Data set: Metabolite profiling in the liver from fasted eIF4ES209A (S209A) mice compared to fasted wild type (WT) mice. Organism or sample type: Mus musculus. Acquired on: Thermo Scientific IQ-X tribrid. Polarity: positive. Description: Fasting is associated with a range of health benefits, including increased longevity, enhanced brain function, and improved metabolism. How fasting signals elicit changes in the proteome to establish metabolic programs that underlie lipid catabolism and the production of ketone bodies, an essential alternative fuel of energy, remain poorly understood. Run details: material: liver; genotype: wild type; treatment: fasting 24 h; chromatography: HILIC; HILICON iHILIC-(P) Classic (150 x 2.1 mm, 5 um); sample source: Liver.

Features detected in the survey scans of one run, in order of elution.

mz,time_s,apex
238.092,474,1.6e5
156.068,474,1.2e5
148.073,474,4.9e4
224.151,474,4.4e4
475.128,474,3.7e4
249.108,475,3.4e5
452.188,475,1.5e5
256.093,475,7.0e4
131.081,475,6.6e4
386.167,475,5.8e4
98.096,475,5.4e4
343.165,475,5.1e4
139.110,475,5.1e4
304.162,475,4.4e4
280.103,475,4.2e4
315.158,475,3.8e4
225.123,475,3.0e4
123.079,475,2.6e4
318.130,477,3.7e5
347.157,477,3.5e5
95.060,477,3.3e5
266.124,477,2.7e5
157.074,477,2.4e5
112.087,477,2.4e5
250.051,477,1.5e5
101.060,477,1.3e5
423.184,477,1.2e5
367.165,477,1.2e5
83.060,477,1.1e5
100.076,477,9.1e4
271.167,477,7.8e4
204.134,477,7.6e4
270.148,477,6.4e4
806.189,477,6.3e4
198.209,477,6.0e4
905.769,477,5.3e4
346.048,477,5.2e4
333.168,477,5.1e4
168.077,477,4.1e4
904.910,477,4.0e4
248.113,477,3.4e4
792.297,477,2.7e4
331.077,477,2.7e4
107.060,477,2.6e4
232.092,477,2.4e4
272.172,478,3.0e5
145.061,478,1.4e5
212.083,478,1.3e5
363.137,478,1.2e5
207.049,478,1.1e5
85.028,478,1.1e5
537.223,478,7.6e4
127.039,478,6.2e4
212.111,478,5.9e4
148.097,478,5.7e4
905.482,478,5.7e4
338.183,478,5.6e4
392.150,478,5.5e4
434.225,478,5.0e4
792.172,478,4.4e4
135.022,478,3.7e4
269.115,478,3.5e4
82.053,478,3.1e4
913.680,478,2.9e4
212.118,478,2.6e4
98.071,478,2.6e4
244.166,480,1.6e5
136.590,480,1.5e5
905.338,480,7.3e4
905.196,480,6.2e4
456.202,480,5.6e4
471.105,480,4.6e4
635.675,480,4.3e4
888.649,480,4.0e4
617.839,480,3.7e4
782.569,480,3.5e4
128.082,480,2.5e4
88.039,482,2.9e5
266.106,482,2.9e5
116.034,482,2.4e5
329.149,482,1.5e5
156.042,482,1.3e5
278.124,482,9.4e4
238.045,482,9.3e4
189.087,482,6.9e4
465.202,482,6.1e4
427.152,482,6.0e4
376.209,482,5.8e4
74.024,482,5.7e4
361.183,482,4.9e4
119.058,482,4.8e4
460.195,482,3.6e4
98.060,483,1.7e5
405.146,483,1.7e5
130.061,483,1.6e5
292.103,483,1.2e5
101.035,483,9.9e4
332.146,483,9.2e4
208.064,483,8.2e4
431.120,483,6.0e4
